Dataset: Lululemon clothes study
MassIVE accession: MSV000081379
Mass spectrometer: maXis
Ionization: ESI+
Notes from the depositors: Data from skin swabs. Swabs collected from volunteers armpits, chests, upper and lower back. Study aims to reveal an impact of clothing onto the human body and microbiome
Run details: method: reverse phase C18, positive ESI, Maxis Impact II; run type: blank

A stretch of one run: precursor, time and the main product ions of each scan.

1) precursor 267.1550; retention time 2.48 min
125.041=18|145.100=19|147.045=22|170.073=19|173.099=38|187.099=20
193.091=19|249.108=44|249.150=30|249.261=22|250.117=28|251.032=19
251.101=22|267.156=100

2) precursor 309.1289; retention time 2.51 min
91.054=18|101.063=18|163.109=18|166.086=18|171.120=18|182.054=20
195.105=20|216.030=18|219.067=20|250.107=20|275.141=20|278.155=24
298.087=35|309.131=100

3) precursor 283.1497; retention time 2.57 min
99.045=9|108.051=9|135.114=9|136.033=9|151.039=8|169.048=8
201.123=8|247.125=8|255.036=8|265.142=29|265.243=8|268.317=8
281.140=9|283.150=100

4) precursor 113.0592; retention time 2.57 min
113.062=100|113.097=52

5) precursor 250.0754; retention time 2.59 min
98.976=78|131.082=83|147.084=97|150.091=94|153.028=100|165.092=75
183.093=78|184.054=72|189.083=86|201.008=92|204.140=72|205.922=86
206.116=72|250.076=100

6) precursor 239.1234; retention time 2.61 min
95.047=17|135.100=23|137.098=21|162.089=20|163.118=27|164.062=21
177.120=21|180.069=17|181.121=22|194.094=23|203.106=20|220.086=19
221.080=17|239.127=100

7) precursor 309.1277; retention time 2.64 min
142.082=17|165.125=20|167.094=18|173.093=18|195.103=17|205.123=19
224.096=17|245.152=22|247.006=18|273.137=18|275.201=18|279.123=19
307.151=24|309.132=100

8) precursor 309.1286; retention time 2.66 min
91.052=9|114.063=9|147.113=9|148.122=9|156.106=9|169.051=10
181.043=8|189.105=12|213.070=10|234.075=9|244.135=10|289.106=9
295.089=9|309.130=100

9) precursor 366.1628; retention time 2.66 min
91.058=46|181.062=44|209.119=51|221.130=46|234.125=100|235.123=43
256.147=38|266.133=43|280.146=50|285.107=41|287.095=46|347.146=50
350.124=46|366.165=50

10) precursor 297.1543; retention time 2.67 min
125.099=67|143.078=73|153.090=96|171.074=82|183.142=84|185.052=64
195.062=62|199.081=64|217.104=91|218.088=100|237.098=64|239.086=64
251.048=67|279.143=93

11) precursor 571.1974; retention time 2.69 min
167.067=14|181.048=100|182.050=7|183.057=8|199.058=6|200.063=6
229.105=10|239.090=6|253.109=6|265.151=6|325.094=8|325.160=8
327.175=8|343.102=27

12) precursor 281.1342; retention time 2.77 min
95.049=11|109.105=11|111.080=10|113.059=11|121.095=12|123.038=12
141.091=10|163.072=10|229.114=11|237.061=10|251.124=13|265.106=11
265.144=13|281.135=100

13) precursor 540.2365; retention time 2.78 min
110.989=19|181.048=37|219.101=100|220.108=23|237.112=46|237.138=19
265.101=24|267.162=36|268.164=20|281.136=50|283.149=49|293.138=21
507.486=20|534.185=23

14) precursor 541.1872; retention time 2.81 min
151.030=21|155.073=15|181.049=100|199.062=17|219.104=31|241.074=15
241.100=32|289.111=19|325.092=18|343.102=27|391.152=18|424.652=15
425.141=15|435.149=15

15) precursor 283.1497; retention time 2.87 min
95.090=23|123.042=36|141.046=24|149.061=23|156.066=22|181.050=51
182.054=40|223.032=26|236.099=25|237.024=25|265.138=28|267.000=28
267.173=46|283.149=100

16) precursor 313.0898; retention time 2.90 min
105.033=33|119.083=38|125.065=34|129.056=28|149.037=35|149.057=29
151.036=100|155.104=57|167.140=29|183.106=32|211.109=29|293.139=28
295.154=28|313.093=30

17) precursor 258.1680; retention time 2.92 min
85.061=6|109.067=8|111.012=6|123.080=7|125.094=7|127.111=9
132.063=9|156.111=6|179.126=6|192.135=6|211.129=8|239.172=8
240.158=19|258.169=100

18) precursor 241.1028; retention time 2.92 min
109.096=9|125.093=9|126.098=12|143.083=10|149.100=11|165.069=13
179.070=10|183.062=10|184.072=11|185.079=9|195.108=15|207.169=9
225.151=21|241.105=100

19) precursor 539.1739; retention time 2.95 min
97.062=12|179.069=16|181.049=100|182.053=14|199.055=16|205.081=12
219.104=24|233.076=12|238.114=18|267.157=38|268.159=13|269.136=14
295.114=14|343.090=18

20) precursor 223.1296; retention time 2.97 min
125.074=11|145.021=11|149.054=11|161.135=11|175.117=12|176.083=10
178.086=10|179.108=12|183.096=9|187.079=12|205.079=10|206.085=9
209.147=9|223.130=100

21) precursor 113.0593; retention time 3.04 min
112.799=8|113.060=100|113.095=16|113.445=7

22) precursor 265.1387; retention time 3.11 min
98.017=4|127.076=6|141.042=4|163.110=4|167.109=5|191.104=7
205.086=5|209.116=12|209.227=4|217.085=4|229.148=4|247.132=6
249.148=9|265.140=100

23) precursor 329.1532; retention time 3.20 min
87.062=4|113.057=6|187.084=6|211.076=10|212.074=7|253.084=5
281.127=5|293.111=5|295.193=9|299.136=5|311.127=15|311.201=8
313.173=4|329.157=100

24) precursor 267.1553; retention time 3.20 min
95.087=16|99.043=14|139.111=27|149.097=14|156.009=20|163.108=18
169.049=16|177.139=14|189.133=20|207.136=15|209.121=14|221.154=17
249.146=20|267.155=100

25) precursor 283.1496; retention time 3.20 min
95.088=14|107.055=13|109.059=14|113.095=14|127.074=16|141.094=15
158.073=15|197.086=20|208.106=14|237.150=15|238.191=14|239.056=14
253.090=16|283.152=100

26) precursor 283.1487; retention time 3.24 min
95.086=14|115.084=16|133.069=13|133.106=14|151.033=15|179.031=17
179.095=13|210.047=19|231.136=16|240.163=18|253.089=13|264.161=18
266.179=14|283.151=100

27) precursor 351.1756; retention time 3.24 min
95.048=12|153.093=12|165.131=14|177.094=12|183.212=12|247.053=12
258.099=15|267.088=18|279.170=12|333.298=11|334.186=13|335.211=17
341.135=12|351.178=100

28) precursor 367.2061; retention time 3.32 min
135.080=9|175.040=9|179.076=9|199.149=13|233.189=9|250.149=13
251.123=9|277.187=10|333.201=12|349.198=19|350.204=13|357.100=19
365.193=19|367.208=100

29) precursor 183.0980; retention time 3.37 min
113.057=27|123.079=42|127.076=23|137.132=44|139.111=26|141.939=21
156.141=57|159.969=21|165.090=40|165.121=44|166.130=27|171.090=26
175.006=25|183.097=100

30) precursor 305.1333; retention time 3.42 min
113.060=42|114.061=14|149.079=12|173.081=12|179.131=11|181.084=11
209.068=17|228.097=11|241.099=13|260.146=20|263.069=11|271.104=11
288.138=12|305.133=100

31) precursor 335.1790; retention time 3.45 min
127.071=69|137.066=71|138.064=57|173.130=57|181.054=69|181.124=57
200.024=65|209.075=63|217.163=59|241.105=67|244.132=61|250.109=61
291.155=65|333.167=100

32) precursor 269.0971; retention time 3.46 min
95.050=9|99.043=8|127.073=8|128.086=6|164.081=5|168.040=7
179.074=6|194.086=7|209.078=6|233.155=6|240.101=6|252.163=7
267.123=6|269.099=100

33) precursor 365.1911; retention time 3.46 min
125.128=11|127.114=13|163.072=11|184.100=12|191.143=10|251.134=11
252.122=15|289.130=11|307.195=13|328.144=11|346.159=11|347.182=14
363.179=16|365.193=100

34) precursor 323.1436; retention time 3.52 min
125.063=51|139.111=54|149.095=43|167.068=46|173.081=46|183.096=46
197.094=45|235.027=51|245.157=45|251.142=51|289.177=51|307.172=100
321.132=58|321.223=42

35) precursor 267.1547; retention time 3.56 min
83.088=22|101.061=21|107.051=30|109.063=22|127.076=21|129.055=25
141.091=23|151.075=26|155.068=21|191.104=22|207.098=25|207.138=35
231.138=23|267.156=100

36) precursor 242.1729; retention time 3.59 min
95.084=13|107.097=10|138.123=8|153.090=9|155.070=10|156.136=9
170.975=8|187.092=9|193.083=9|197.100=10|197.128=8|207.097=8
229.075=11|242.174=100

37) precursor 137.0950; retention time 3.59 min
93.076=11|95.084=21|109.105=16|119.086=23|121.065=17|137.094=100

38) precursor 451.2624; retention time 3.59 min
95.086=14|189.100=12|227.128=16|293.051=13|294.119=14|350.180=13
391.203=13|426.168=15|433.254=18|435.233=19|435.268=14|449.215=15
449.260=17|451.268=100

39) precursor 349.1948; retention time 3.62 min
101.095=12|175.075=19|195.092=12|211.136=11|246.109=12|250.109=12
275.159=13|295.150=12|313.163=18|313.169=19|313.207=12|314.169=12
347.181=16|349.200=100

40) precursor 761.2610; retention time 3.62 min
107.050=24|147.073=17|173.057=20|181.048=100|182.053=45|205.084=18
206.094=17|283.169=75|284.172=19|331.117=18|333.120=17|343.102=42
344.105=21|435.196=19

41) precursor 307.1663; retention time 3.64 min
107.051=60|107.084=53|114.067=55|115.067=65|123.078=51|161.091=53
163.072=60|167.107=100|175.109=53|202.093=69|213.117=51|221.059=58
291.199=51|296.068=51

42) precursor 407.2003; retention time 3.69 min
189.123=11|223.149=12|227.123=12|233.095=13|251.123=43|252.126=11
287.132=13|293.134=15|313.108=16|334.129=12|389.195=14|405.186=15
405.220=20|407.203=100

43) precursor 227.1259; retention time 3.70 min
85.064=23|93.064=13|127.073=19|127.112=22|129.102=16|153.089=18
163.137=15|173.138=19|181.121=22|182.071=14|191.148=17|209.078=17
209.150=25|227.125=100

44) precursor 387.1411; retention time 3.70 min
167.068=51|189.112=45|249.091=38|262.061=48|310.109=37|319.094=42
333.200=38|337.064=37|337.106=78|351.212=41|352.180=47|354.114=45
369.132=100|385.171=42

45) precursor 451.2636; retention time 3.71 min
99.037=10|137.061=11|165.092=10|167.104=11|170.107=10|183.066=11
201.095=13|261.140=12|277.147=10|282.183=11|347.205=12|349.100=14
449.248=21|451.264=100

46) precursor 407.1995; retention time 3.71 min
109.103=18|155.112=20|157.103=16|163.115=21|208.111=17|221.122=18
227.129=23|251.122=22|266.142=18|270.003=16|355.139=19|405.191=37
405.226=37|407.205=100

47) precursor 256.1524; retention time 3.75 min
86.058=13|114.971=11|124.043=10|134.058=10|163.089=9|183.133=12
201.129=10|210.153=11|219.086=16|227.123=11|238.141=18|239.136=10
248.099=11|256.155=100

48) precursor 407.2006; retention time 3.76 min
155.104=24|183.047=22|183.106=24|254.127=25|267.098=37|291.219=22
293.193=29|325.081=23|389.193=29|390.190=29|390.228=22|391.312=26
405.194=39|407.205=100

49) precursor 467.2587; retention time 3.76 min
99.027=30|191.107=31|196.044=34|197.133=30|203.105=33|245.136=44
261.149=34|271.100=33|295.154=34|307.160=36|362.191=31|395.219=33
465.242=48|467.259=100

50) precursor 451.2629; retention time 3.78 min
104.072=10|122.101=10|123.082=11|181.120=10|190.117=10|195.119=14
227.130=12|245.133=16|431.226=18|432.231=11|435.267=11|449.215=14
449.249=26|451.262=100

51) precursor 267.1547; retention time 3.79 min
99.043=23|121.115=18|129.045=17|149.044=15|157.103=18|161.104=14
169.085=15|193.039=15|207.098=18|209.115=15|226.118=16|249.149=46
255.121=16|267.157=100

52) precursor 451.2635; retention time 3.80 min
95.057=17|109.065=14|111.082=16|117.071=18|228.129=21|251.132=22
303.135=15|335.186=18|336.209=15|431.207=19|449.220=23|449.250=57
449.294=17|451.266=100

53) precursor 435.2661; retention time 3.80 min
106.042=46|135.082=54|157.080=44|213.114=44|233.078=65|266.077=51
267.163=73|370.232=44|389.199=52|391.241=54|417.223=44|418.204=52
418.257=48|435.270=100

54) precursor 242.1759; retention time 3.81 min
83.086=17|105.068=18|107.092=16|121.104=16|143.105=15|183.093=15
191.146=17|199.120=14|209.156=16|216.104=14|216.155=18|225.152=23
239.083=19|242.172=100

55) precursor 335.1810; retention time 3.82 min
95.085=11|110.070=12|111.082=13|113.963=12|121.102=12|145.084=12
151.064=12|167.067=12|169.098=11|194.114=14|235.198=11|299.206=16
333.173=15|335.182=100

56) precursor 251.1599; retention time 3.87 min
109.063=7|117.094=7|141.093=5|151.081=5|169.119=7|175.101=5
187.078=5|233.067=5|233.165=5|234.081=5|234.157=5|235.121=5
235.165=7|251.162=100

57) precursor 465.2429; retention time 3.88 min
143.114=28|151.041=32|169.118=39|189.113=55|224.125=30|251.125=53
267.125=30|350.213=36|351.171=32|389.230=36|447.235=28|448.196=36
449.242=43|465.244=100

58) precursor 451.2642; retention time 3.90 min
99.039=22|193.080=19|267.158=26|275.143=27|307.100=19|327.152=21
391.240=21|407.239=28|425.131=22|433.205=25|433.232=22|449.212=25
449.246=46|451.263=100

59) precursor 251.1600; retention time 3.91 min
87.047=5|101.061=4|123.080=4|133.103=7|143.107=4|155.106=5
157.098=5|207.129=4|215.142=7|217.118=4|234.130=4|235.135=4
238.130=5|251.162=100

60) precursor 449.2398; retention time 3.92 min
94.073=63|137.058=61|141.085=100|152.059=61|163.076=75|204.063=78
207.110=61|219.109=63|265.147=86|283.147=63|393.220=81|398.737=73
431.241=93|447.243=88

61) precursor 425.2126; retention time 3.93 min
97.059=17|127.076=17|149.100=17|181.118=18|183.113=18|188.120=21
225.104=19|232.132=17|274.145=19|277.084=19|351.213=30|406.196=18
423.232=41|425.212=100

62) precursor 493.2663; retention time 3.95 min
107.094=26|125.092=23|127.075=28|167.109=21|168.107=23|177.088=26
190.122=24|233.070=23|331.145=22|335.092=22|391.221=29|473.245=26
475.309=23|491.261=100

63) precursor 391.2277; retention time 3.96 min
125.098=31|172.099=38|189.108=55|206.090=30|209.124=35|215.127=43
217.141=52|230.149=31|239.157=37|245.137=92|246.080=31|371.203=62
372.208=34|373.224=100

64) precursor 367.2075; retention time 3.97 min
102.068=20|121.102=18|125.058=17|137.091=20|259.167=18|267.117=22
273.140=19|291.283=18|299.198=18|350.216=18|353.152=18|365.193=21
365.228=27|367.211=100

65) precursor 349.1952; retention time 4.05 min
101.021=6|139.114=6|182.124=5|190.122=7|245.054=6|247.134=6
250.190=5|291.202=7|315.201=5|326.674=5|331.223=5|333.201=8
347.173=5|349.199=100

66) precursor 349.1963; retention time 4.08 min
109.070=10|109.099=10|113.063=12|141.084=11|164.075=12|165.102=11
209.115=16|255.096=13|311.124=11|321.119=13|333.208=12|334.216=11
347.185=11|349.199=100

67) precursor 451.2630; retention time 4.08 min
125.096=16|155.070=27|227.126=14|245.135=18|251.130=15|291.153=15
293.140=14|335.181=14|389.183=14|433.211=59|434.213=17|434.268=16
449.254=66|451.267=100

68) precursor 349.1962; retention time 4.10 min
111.082=13|123.043=27|147.118=14|201.124=13|204.075=13|211.139=13
229.081=13|229.154=13|235.137=15|303.146=13|319.096=13|333.207=18
347.183=19|349.200=100

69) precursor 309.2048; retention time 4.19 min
109.024=28|125.095=22|153.090=22|154.132=22|173.113=23|192.074=24
207.133=25|209.121=25|215.113=25|274.186=24|291.208=22|292.197=49
307.180=24|309.202=100

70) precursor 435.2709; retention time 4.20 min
97.067=11|150.038=10|181.082=12|183.034=13|191.137=11|192.116=11
206.062=11|319.152=11|330.196=11|335.198=12|417.265=14|419.242=15
433.225=21|435.270=100

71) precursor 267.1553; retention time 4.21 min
83.050=12|95.092=9|123.078=10|127.105=10|133.096=11|137.093=10
151.108=9|162.102=10|166.071=10|167.068=9|207.104=11|221.086=10
233.135=9|267.155=100

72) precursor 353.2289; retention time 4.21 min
101.059=10|121.034=10|191.107=10|206.119=15|224.114=11|233.156=11
239.086=16|269.149=12|277.160=12|317.180=16|336.081=12|344.146=11
351.216=22|353.232=100

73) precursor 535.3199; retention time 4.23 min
100.049=24|125.094=31|153.102=28|261.114=25|293.171=28|329.135=24
331.174=33|335.184=26|404.252=27|477.294=30|517.311=24|533.271=40
533.312=60|535.317=100

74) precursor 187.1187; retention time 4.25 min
95.086=13|97.099=13|103.079=6|125.092=10|143.111=16|151.150=12
159.101=10|163.066=20|169.015=10|173.113=11|187.120=100

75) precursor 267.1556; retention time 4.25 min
113.061=17|121.104=14|173.093=14|178.057=16|182.993=15|189.162=28
191.060=20|206.125=15|221.157=19|231.130=21|249.147=21|249.183=15
250.180=14|267.156=100

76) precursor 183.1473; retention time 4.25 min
95.084=59|96.085=48|97.065=49|105.070=57|107.088=75|109.103=41
111.115=92|115.109=48|137.096=41|138.127=100|148.080=46|156.138=51
165.092=43|166.139=60

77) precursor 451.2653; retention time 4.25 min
167.036=15|167.109=15|183.097=12|241.138=14|243.103=14|249.107=13
267.157=19|291.137=13|391.227=13|417.284=15|433.270=14|449.210=14
449.251=64|451.264=100

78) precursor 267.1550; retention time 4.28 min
109.029=6|115.046=7|130.047=6|139.118=8|155.088=6|163.079=9
205.157=6|208.117=8|237.003=9|249.142=7|250.187=6|251.161=9
263.045=8|267.156=100

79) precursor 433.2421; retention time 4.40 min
85.065=60|99.045=70|107.091=62|119.090=98|149.059=58|159.094=68
171.100=58|227.135=100|233.067=60|241.163=66|259.126=60|303.184=64
344.110=60|416.358=70

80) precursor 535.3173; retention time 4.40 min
125.061=18|177.056=33|202.125=19|217.148=19|231.138=17|249.141=20
292.162=21|309.170=18|331.215=17|335.181=18|517.295=24|533.261=17
533.308=21|535.321=100

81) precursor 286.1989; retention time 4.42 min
95.096=15|107.088=14|132.068=16|132.102=20|141.051=17|155.125=19
184.140=18|185.128=15|207.144=15|221.196=14|225.114=15|226.146=15
269.212=23|286.200=100

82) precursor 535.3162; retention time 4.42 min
125.092=29|163.110=43|181.129=27|267.125=30|279.122=29|347.138=28
373.209=45|377.247=29|401.213=46|415.255=27|517.309=45|533.274=77
533.309=69|535.324=100

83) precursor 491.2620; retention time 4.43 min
115.041=21|189.110=19|197.076=19|227.129=64|233.147=21|245.143=24
249.145=23|283.153=42|335.184=24|439.237=20|453.255=30|471.252=39
489.250=24|491.262=100

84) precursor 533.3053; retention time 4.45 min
98.039=80|112.083=93|115.077=82|123.115=82|165.128=89|175.108=98
216.101=87|251.129=96|266.123=89|299.188=89|357.130=89|359.199=91
473.256=87|486.162=100

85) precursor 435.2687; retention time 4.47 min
139.109=28|163.077=28|177.059=31|201.078=31|201.166=31|231.120=31
233.113=28|259.238=28|392.235=31|399.235=50|430.185=36|433.215=60
433.255=69|435.270=100

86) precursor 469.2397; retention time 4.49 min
119.090=26|153.092=22|163.079=25|209.155=32|243.131=32|251.139=26
259.177=24|293.131=22|351.221=25|423.225=24|435.267=25|451.259=24
453.300=29|469.238=100

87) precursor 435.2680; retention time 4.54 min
101.023=5|193.080=5|199.145=5|228.127=5|229.138=6|231.132=6
245.136=11|265.074=5|311.158=6|314.144=6|372.185=6|417.292=8
433.261=11|435.269=100

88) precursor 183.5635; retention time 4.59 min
95.083=29|99.081=29|124.985=35|137.133=29|138.131=36|143.006=28
147.079=42|155.070=34|161.012=100|172.053=42|179.023=49|181.039=54
181.062=40|182.062=32

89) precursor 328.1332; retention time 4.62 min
95.074=17|112.085=17|113.060=100|125.061=12|125.081=15|125.096=15
126.101=13|139.111=15|151.070=14|157.098=12|194.069=17|207.138=12
293.212=18|311.189=28

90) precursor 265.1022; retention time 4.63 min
81.087=5|99.047=5|109.065=4|151.115=5|160.054=5|161.099=4
163.115=5|167.107=5|175.104=5|177.041=4|203.120=4|231.177=4
232.150=4|265.105=100

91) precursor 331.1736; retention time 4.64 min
113.060=100|139.118=29|143.068=31|149.055=47|153.093=31|171.139=32
175.127=31|185.114=27|190.120=35|192.997=28|214.095=27|223.083=34
231.162=27|295.188=26
